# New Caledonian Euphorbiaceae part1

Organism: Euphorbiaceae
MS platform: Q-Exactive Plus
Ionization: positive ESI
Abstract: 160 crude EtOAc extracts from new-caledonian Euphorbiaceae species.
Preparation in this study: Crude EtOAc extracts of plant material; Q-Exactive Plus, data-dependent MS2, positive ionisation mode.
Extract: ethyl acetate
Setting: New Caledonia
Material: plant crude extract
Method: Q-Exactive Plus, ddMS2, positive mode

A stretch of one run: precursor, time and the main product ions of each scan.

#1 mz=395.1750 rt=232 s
strong (>30%): 98.0966 311.1167
medium (5-30%): 182.1537
weak (<5%): 57.0705 96.0808 312.1189

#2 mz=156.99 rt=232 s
strong (>30%): 106.9921 115.9641 125.0025
medium (5-30%): 74.9380 78.9974 92.9483 97.0078 110.0714 126.9553 133.9745
weak (<5%): 53.9397 72.9376 73.9380 113.9636 114.9649 133.9499 144.9658

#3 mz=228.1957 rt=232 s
strong (>30%): 67.0547 81.0702 83.0860 95.0858 109.1013
medium (5-30%): 55.0548 69.0703 93.0700 97.1011 111.0803 119.0853 123.1167 133.1009 147.1167 175.1479 212.0649
weak (<5%): 71.0496 84.0891 85.0654 96.0892 107.0856 110.1045 121.1012 137.0958 149.1316 176.1504 193.1578 210.1858

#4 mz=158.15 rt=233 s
strong (>30%): 55.9350 97.0078 106.9921 125.0025 128.9507 135.9452 158.1537
medium (5-30%): 72.9376 76.9334 78.9974 88.9687 90.9480 102.0915 107.9505 114.9716 117.9595 125.9609 135.9693 146.9611 153.9556
weak (<5%): 57.0705 70.9583 73.9454 88.0760 89.9401 105.9350 113.9637 117.9348

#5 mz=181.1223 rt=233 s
strong (>30%): 111.0442 125.0596 181.1220
medium (5-30%): 55.0548 57.0705 79.0545 81.0702 83.0495 85.0651 93.0701 95.0857 105.0702 107.0857 109.0649 111.0805 111.9683 113.0597 116.9719 121.0646 121.1012 135.0803 135.1167 139.0753 145.1009 157.0107 163.1116 174.9850
weak (<5%): 69.0705

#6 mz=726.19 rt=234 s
strong (>30%): 147.0438 271.0596
medium (5-30%): 119.0491 148.0471 272.0629
weak (<5%): 91.0544

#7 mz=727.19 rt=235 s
strong (>30%): 147.0439 148.0472 271.0596
medium (5-30%): 119.0491 272.0630 273.0655
weak (<5%): 91.0546 120.0524 149.0491

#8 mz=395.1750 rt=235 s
strong (>30%): 98.0967 311.1167
medium (5-30%): 182.1534 312.1194
weak (<5%): 99.0998 147.0437

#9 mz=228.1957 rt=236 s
strong (>30%): 67.0548 81.0703 83.0859 95.0858 109.1013
medium (5-30%): 55.0549 69.0704 91.0545 93.0702 97.0650 97.1014 105.0700 119.0857 121.1012 123.1168 133.1012 137.0961 147.1163 175.1480 210.0913
weak (<5%): 57.0705 85.0652 96.0891 107.0856 110.1046 111.0806 149.1328 151.1475

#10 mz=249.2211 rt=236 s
strong (>30%): 249.2209
weak (<5%): 81.0702 165.1264 185.9264 203.8802 203.9380 208.9427 214.1537 226.9541

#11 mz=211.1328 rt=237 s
strong (>30%): 55.0549 67.0548 81.0339 81.0703 83.0495 83.0858 95.0493 95.0857 119.0857
medium (5-30%): 57.0340 69.0703 79.0546 91.0545 93.0701 97.0649 97.1014 105.0700 107.0855 109.1012 111.0805 129.0696 131.0853 133.1010 147.1167 157.1008 175.1114 188.9256 193.1219

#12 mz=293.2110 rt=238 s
strong (>30%): 71.0860 95.0857 151.1116 293.2092
medium (5-30%): 55.0548 67.0547 69.0703 79.0546 81.0702 83.0860 91.0547 93.0701 95.0495 99.0806 105.0701 107.0854 109.0646 109.1014 119.0856 121.0645 123.0806 133.1009 137.0964 147.1149 149.1323 163.1113 165.1269 177.1273

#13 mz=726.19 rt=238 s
strong (>30%): 147.0438 271.0596
medium (5-30%): 119.0491 148.0472 272.0630
weak (<5%): 91.0544

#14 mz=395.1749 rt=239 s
strong (>30%): 98.0966 311.1166
medium (5-30%): 182.1537 312.1201
weak (<5%): 99.0999

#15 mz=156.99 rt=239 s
strong (>30%): 74.9380 106.9921 115.9641 125.0025
medium (5-30%): 78.9974 92.9483 97.0078 102.0915 126.9553 133.9745
weak (<5%): 53.9397 57.0703 72.9376 73.9382 110.0714 113.9638 114.9660 133.9500 144.9656

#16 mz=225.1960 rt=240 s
strong (>30%): 100.1123 225.1957
medium (5-30%): 61.0402 83.0859 143.1176
weak (<5%): 55.0547 101.1155 156.9752 192.9111 220.9063

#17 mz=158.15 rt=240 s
strong (>30%): 55.9350 97.0078 106.9921 125.0024 128.9506 135.9451
medium (5-30%): 72.9376 76.9334 78.9974 88.9687 90.9479 102.0915 107.9506 114.9715 117.9595 125.9609 135.9695 146.9610 153.9556 158.1536
weak (<5%): 57.0704 70.9583 73.9454 89.9401 94.9437 113.9638 115.9642 117.9348

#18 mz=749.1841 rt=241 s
strong (>30%): 147.0439 295.0576 477.1155
medium (5-30%): 169.0261 174.9999 187.0367 313.0674 465.0728 478.1194 629.1198
weak (<5%): 97.9252 119.0490 148.0465 162.1647 193.0097 211.8072 238.7916 243.7935 277.1623 283.0202 446.8676 452.7686

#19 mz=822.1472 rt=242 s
strong (>30%): 147.0439
medium (5-30%): 119.0492 148.0475 345.0051 363.0158 473.0322 474.0342
weak (<5%): 326.9951 328.0028 332.9675 343.9950 346.0089 357.0056 362.0089 365.0096 369.0060 411.0146 453.0307 490.0330 491.0412 617.0682

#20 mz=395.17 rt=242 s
strong (>30%): 98.0967 311.1169
medium (5-30%): 147.0439 182.1541 312.1191
weak (<5%): 57.0706 96.0812 99.1002 119.0492 395.1731

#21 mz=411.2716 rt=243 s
strong (>30%): 411.2714
medium (5-30%): 147.0438
weak (<5%): 108.0477 116.0710 119.0494 144.8719 148.0472 288.8164 308.2505 354.8606

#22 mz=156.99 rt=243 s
strong (>30%): 106.9922 115.9642 125.0026
medium (5-30%): 74.9381 78.9975 92.9485 97.0079 126.9555 133.9746
weak (<5%): 53.9398 72.9376 102.0916 110.0715 113.9638 114.9662 116.9718 133.9505 144.9657

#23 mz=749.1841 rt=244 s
strong (>30%): 147.0435 175.0000 295.0574 465.0794 477.1129
medium (5-30%): 131.9446 149.0207 187.0353 239.0677 313.0687 367.8503 447.0688 474.9342 507.5904 749.1767

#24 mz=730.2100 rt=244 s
strong (>30%): 147.0440 148.0473
medium (5-30%): 119.0494 149.0493
weak (<5%): 91.0546 120.0524 153.0178 171.0284 243.0280 261.0391 262.0410

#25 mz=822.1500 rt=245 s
strong (>30%): 147.0440 345.0049
medium (5-30%): 63.9476 119.0494 148.0472 363.0165 473.0329 474.0354
weak (<5%): 81.0340 326.9940 346.0074

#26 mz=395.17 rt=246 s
strong (>30%): 98.0967 311.1167
medium (5-30%): 147.0439 182.1535 312.1197
weak (<5%): 99.0999 119.0494 395.1721

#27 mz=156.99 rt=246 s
strong (>30%): 74.9380 106.9921 115.9641 125.0025
medium (5-30%): 78.9974 92.9484 97.0079 126.9554 133.9745
weak (<5%): 53.9397 72.9376 102.0916 110.0714 113.9638 114.9665 133.9503

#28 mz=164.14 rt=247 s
strong (>30%): 113.9638 147.0438 164.1430
medium (5-30%): 72.9376 90.9481 119.0491 131.9741
weak (<5%): 55.9350 100.0245 123.0440 123.9547

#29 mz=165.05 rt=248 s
strong (>30%): 113.9637 115.9641 116.9719 142.9666 147.0437
medium (5-30%): 72.9375 90.9478 119.0491 120.0807 131.9738 133.9744 148.0470
weak (<5%): 84.9460 100.0243 102.9562 114.9651 123.9545

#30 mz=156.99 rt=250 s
strong (>30%): 74.9380 106.9921 115.9641 125.0024
medium (5-30%): 78.9974 92.9483 97.0078 133.9745
weak (<5%): 53.9397 63.9997 72.9376 73.9381 110.0715 113.9637 114.9656 126.9553 133.9501 144.9657
